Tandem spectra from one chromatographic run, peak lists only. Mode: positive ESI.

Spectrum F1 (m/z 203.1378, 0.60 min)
134.0574:100 144.0814:76 132.1025:74 160.0796:65 158.0970:57 174.0937:51 107.0726:51 159.0690:43 132.0867:40 120.0765:38

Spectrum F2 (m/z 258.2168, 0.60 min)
197.1266:100 100.0756:90 132.1028:86 142.1217:59 258.2207:57 213.1218:55 129.0662:54 128.1062:52 143.1191:42 102.0541:39

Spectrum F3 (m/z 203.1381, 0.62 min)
134.0592:100 174.0936:73 132.0815:67 144.0823:64 120.0806:64 186.0892:52 159.0683:51 95.0585:49 137.0650:47 107.0764:47

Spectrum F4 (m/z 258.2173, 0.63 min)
197.1256:100 132.1034:94 100.0756:73 242.1485:72 143.1200:49 211.1193:45 256.1144:44 142.1200:42 123.0466:39 210.1113:38

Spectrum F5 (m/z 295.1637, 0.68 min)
295.1657:100 130.0856:80 110.0715:54 249.1572:45 120.0813:45 174.0682:45 165.0993:42 159.0916:42 293.1440:41 148.0742:40

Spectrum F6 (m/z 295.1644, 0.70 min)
295.1648:100 120.0806:53 96.0474:33 251.1401:32 147.0419:25 165.1013:24 214.1210:24 95.0640:23 138.1272:22 146.0613:22

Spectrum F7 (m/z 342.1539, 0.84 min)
195.0644:100 148.0970:63 342.1588:31 110.0702:29 296.1933:24 149.0582:23 156.0761:21 168.0613:19 209.0909:19 175.0875:19

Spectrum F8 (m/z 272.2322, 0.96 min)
259.0833:100 272.2349:89 228.0950:85 114.0911:73 128.1024:69 186.1123:65 229.0874:62 104.0559:57 153.1005:56 210.1444:55

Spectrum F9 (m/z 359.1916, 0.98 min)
313.1863:100 359.1866:87 295.1792:40 267.1777:29 234.0780:29 314.1872:28 200.1304:28 357.2134:26 314.1180:25 155.1225:25

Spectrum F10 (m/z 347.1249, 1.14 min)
167.0816:100 136.0713:47 256.1015:41 258.1377:36 168.0832:33 273.1172:33 120.0762:32 203.0694:31 302.1372:30 139.0839:28

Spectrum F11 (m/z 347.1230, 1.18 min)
167.0806:100 136.0751:64 273.1231:42 158.1045:41 258.1110:41 264.0866:38 218.0955:35 187.0687:30 208.0927:30 259.1176:29

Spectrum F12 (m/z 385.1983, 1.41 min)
385.1963:100 339.1858:48 237.1211:39 366.1418:33 191.1147:29 120.0820:28 340.1961:22 168.0613:20 205.0813:20 271.1357:20

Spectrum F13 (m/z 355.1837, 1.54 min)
355.1827:100 309.1772:67 179.1142:39 310.1799:36 232.1078:33 263.1737:29 295.1145:29 205.0696:28 146.0524:27 219.1045:26

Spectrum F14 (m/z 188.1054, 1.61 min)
162.0513:100 188.1045:81 144.0808:59 144.0419:51 107.0718:27 116.0498:19 128.0487:17 145.0887:16 172.0725:14 159.0958:14

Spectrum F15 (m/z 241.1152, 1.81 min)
134.0958:100 163.0374:19 118.0682:17 108.0438:15 119.0713:15 134.0551:14 135.0987:13 135.0612:13 130.0868:12 198.0655:12

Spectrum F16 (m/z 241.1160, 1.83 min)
134.0943:100 149.0527:22 161.0546:17 198.1069:17 205.0885:17 131.0477:16 163.0444:16 196.1286:15 135.0387:14 171.0778:13

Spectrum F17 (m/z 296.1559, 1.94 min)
191.1146:100 136.0741:35 149.1057:30 212.1350:28 139.0357:27 232.0969:22 294.1650:20 111.0465:20 208.0945:19 163.0865:18

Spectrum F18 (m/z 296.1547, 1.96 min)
191.1168:100 149.1053:48 237.1217:33 192.1175:30 139.0368:29 132.0826:26 160.0685:24 144.0790:23 150.0921:21 120.0791:20

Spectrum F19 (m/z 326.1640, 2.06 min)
280.1581:100 233.0109:52 246.0332:40 233.0330:40 162.0089:39 220.1146:38 265.1455:34 262.1438:34 295.0146:33 210.1107:32

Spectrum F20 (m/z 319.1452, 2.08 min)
175.0386:100 159.1108:90 277.1251:70 220.1024:44 204.1090:43 176.0726:40 162.0599:37 259.1176:35 136.0738:33 181.0411:33

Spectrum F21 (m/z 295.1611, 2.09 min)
136.0736:100 139.0380:34 191.1147:28 167.0800:24 149.1035:20 119.0495:17 237.1234:16 162.0508:15 96.0431:15 163.0357:14

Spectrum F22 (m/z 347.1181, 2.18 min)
167.0801:100 141.1025:31 146.0560:30 139.0821:30 186.1211:27 157.0921:25 215.0579:24 158.0965:23 169.0974:23 244.0771:22

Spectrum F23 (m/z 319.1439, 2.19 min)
159.1099:100 231.0704:32 259.1104:31 304.1596:30 202.0943:27 162.0921:22 173.1291:19 277.1272:19 301.1139:19 108.0459:18

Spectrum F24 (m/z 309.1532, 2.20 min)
275.0863:100 181.0469:95 225.0716:46 129.0242:43 231.0648:41 151.0391:36 136.0732:36 96.0471:35 173.0492:33 144.0628:31

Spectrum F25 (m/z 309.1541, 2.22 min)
225.0718:100 181.0478:99 275.0891:89 129.0229:80 173.0523:65 231.0620:61 146.0313:45 133.1023:43 151.0381:43 144.0635:40

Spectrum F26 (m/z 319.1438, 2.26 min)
159.1098:100 231.0762:38 277.1262:36 161.1055:30 146.0628:22 193.1348:21 202.0901:21 129.0982:21 163.0798:21 258.1056:21

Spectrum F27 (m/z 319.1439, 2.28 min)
159.1093:100 231.0721:27 277.1289:27 317.1516:27 111.0470:26 114.0905:26 127.0451:24 301.1107:20 160.1084:19 150.0750:18

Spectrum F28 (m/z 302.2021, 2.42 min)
224.0919:100 143.1176:97 225.0964:96 223.0821:94 197.1031:59 269.0853:54 241.0924:51 213.0938:48 195.0903:45 156.0780:41

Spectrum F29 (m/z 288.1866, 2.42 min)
129.1001:100 143.1160:53 170.0584:38 142.1203:36 243.1166:33 147.1125:31 159.0943:30 202.0750:30 215.0883:29 230.0761:28

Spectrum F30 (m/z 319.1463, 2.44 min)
277.1248:100 159.1096:90 259.1153:63 173.1235:39 231.0712:34 302.1228:26 136.0747:22 278.1298:22 132.0441:20 284.1135:18

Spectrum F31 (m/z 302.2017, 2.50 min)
143.1153:100 225.0978:73 224.0916:67 223.0843:65 197.1036:53 241.0964:43 157.1312:39 195.0894:38 240.0999:37 269.0862:28

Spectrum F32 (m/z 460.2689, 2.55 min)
159.1112:100 187.1028:55 185.1248:16 215.1331:13 160.1098:12 161.0860:11 157.1334:11 458.1774:9 143.0855:9 228.0866:9

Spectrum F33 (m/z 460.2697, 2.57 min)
159.1103:100 187.1036:83 185.1275:57 300.1930:34 136.0724:33 157.1326:23 121.0719:17 147.0413:17 186.1358:17 458.2312:17

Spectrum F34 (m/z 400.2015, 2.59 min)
400.2006:100 354.1998:94 382.1244:63 110.0698:57 114.0654:39 181.0898:36 398.1825:34 165.0473:33 240.1425:32 156.0754:30

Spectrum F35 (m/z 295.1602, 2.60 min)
136.0741:100 110.0701:44 120.0778:43 187.0741:39 187.1000:35 137.0799:34 151.0601:33 239.1364:31 189.0582:30 164.0987:29

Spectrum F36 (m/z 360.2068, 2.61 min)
283.0578:100 265.0448:50 215.1366:43 137.0216:41 197.1244:41 163.0396:26 102.0525:26 161.0564:25 358.1241:23 284.0591:22

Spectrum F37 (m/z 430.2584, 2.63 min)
143.1159:100 171.1110:66 228.1281:39 215.1368:35 167.0751:27 234.0713:25 414.1590:25 428.1464:21 166.0821:20 129.0661:20

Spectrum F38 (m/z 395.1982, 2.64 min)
393.2059:100 393.1625:99 120.0790:93 233.1655:74 200.1209:69 111.0441:59 192.0991:57 265.1156:51 308.1576:50 236.0810:49

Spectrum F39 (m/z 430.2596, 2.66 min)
143.1152:100 171.1097:44 228.1314:27 210.0843:23 234.0709:21 253.0984:17 155.0818:17 157.1311:16 164.0626:16 166.0885:16

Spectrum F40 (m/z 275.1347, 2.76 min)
132.0793:100 160.0723:25 188.0721:22 275.1306:21 130.0629:20 168.0763:19 198.1447:18 161.0760:17 164.0732:17 133.0818:16

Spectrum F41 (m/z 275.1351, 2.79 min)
132.0783:100 275.1371:28 178.0825:23 133.0822:20 117.0556:18 130.0634:18 216.1588:16 232.1382:15 120.0817:14 160.0695:14

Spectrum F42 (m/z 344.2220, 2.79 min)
265.0458:100 283.0548:89 201.1219:69 137.0205:63 237.0484:56 284.0581:51 255.0614:42 163.0334:33 342.1316:31 283.1216:30

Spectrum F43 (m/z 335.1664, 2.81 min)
202.0935:100 220.1075:63 204.1084:61 335.1653:55 265.1245:54 150.0630:36 120.0799:23 162.0605:21 205.1095:21 188.0673:20

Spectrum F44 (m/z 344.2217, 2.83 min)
283.0575:100 265.0448:46 255.0619:42 137.0207:39 163.0348:22 133.0840:21 223.0703:19 241.0807:18 287.0865:17 237.0501:16

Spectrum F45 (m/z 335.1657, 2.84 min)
202.0938:100 204.1096:69 220.1043:53 265.1276:53 150.0648:45 335.1638:31 247.1119:28 203.0988:15 205.1144:15 289.1979:15

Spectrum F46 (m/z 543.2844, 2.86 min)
275.1353:100 240.0968:70 385.1841:68 245.1273:56 158.0920:46 368.1516:44 287.0757:44 159.0704:43 221.0971:41 356.1642:41

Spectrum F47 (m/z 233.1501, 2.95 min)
158.0925:100 168.1348:69 143.0705:55 168.0762:49 144.0778:42 186.1457:40 130.0633:37 191.0340:37 133.1019:29 172.0902:27

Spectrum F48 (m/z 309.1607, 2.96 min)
139.0356:100 175.0378:94 193.1324:92 181.0473:80 160.0747:79 247.0557:68 121.0794:47 201.0530:47 229.0482:43 116.0685:43

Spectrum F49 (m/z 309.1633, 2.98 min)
139.0349:100 193.1303:96 238.1505:48 175.1188:47 161.0605:42 160.0758:39 131.0797:34 194.1303:33 181.0468:33 146.0566:31

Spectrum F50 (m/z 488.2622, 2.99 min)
143.1149:100 171.1081:64 120.0776:49 300.1475:45 259.0932:43 486.2034:43 189.1231:41 110.0705:39 318.1609:37 215.1332:35

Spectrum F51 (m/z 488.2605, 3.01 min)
143.1159:100 171.1102:60 197.1221:47 245.0740:34 247.1144:32 486.2150:29 189.1198:29 132.0977:29 169.0562:28 485.2018:28

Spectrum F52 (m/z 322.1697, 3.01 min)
98.0599:100 120.0782:42 110.0696:40 136.0732:38 162.0838:35 320.1423:34 145.0737:32 130.0865:30 226.1168:30 188.0677:29

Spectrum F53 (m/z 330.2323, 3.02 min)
185.1596:100 136.0740:86 129.0984:32 286.1104:30 110.0729:25 252.0954:25 270.1126:24 119.0461:23 132.0778:22 226.0853:22

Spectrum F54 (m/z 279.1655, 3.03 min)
120.0791:100 103.0532:17 121.0811:10 218.1191:4 150.1264:3

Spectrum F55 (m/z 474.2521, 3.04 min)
222.1084:100 474.2517:63 221.1227:22 165.0516:21 310.2067:19 133.0602:15 472.2516:15 223.1126:15 229.1469:14 292.1052:12

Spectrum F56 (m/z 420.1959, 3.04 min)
277.1503:100 136.0734:83 420.1976:83 278.1310:60 193.0841:57 247.1023:50 418.1611:50 169.0453:44 178.0520:40 129.1037:39

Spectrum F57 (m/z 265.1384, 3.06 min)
135.0785:100 159.0790:92 145.0626:81 105.0688:75 147.0789:71 175.0707:71 129.0664:70 172.0833:68 158.0688:68 143.0843:68

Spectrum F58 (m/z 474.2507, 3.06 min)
222.1080:100 474.2529:42 165.0509:13 293.1790:13 236.1217:10 123.0411:10 201.1180:7 129.0980:7 255.1353:6 223.1120:6

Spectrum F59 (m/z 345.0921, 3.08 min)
123.0430:100 163.0357:43 283.0563:36 120.0777:22 136.0747:22 255.0631:20 165.0526:20 187.1437:19 129.1002:18 180.1006:17

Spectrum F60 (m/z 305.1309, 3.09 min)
144.1356:100 245.0809:26 126.1255:22 137.0541:21 120.0755:21 288.1141:20 121.0627:20 136.0680:18 148.0712:18 110.0688:17

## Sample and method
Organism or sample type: Homo sapiens
Instrument: maXis
Study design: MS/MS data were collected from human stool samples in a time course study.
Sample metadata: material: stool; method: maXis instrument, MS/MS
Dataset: Human Stool Study from Human Stool
Repository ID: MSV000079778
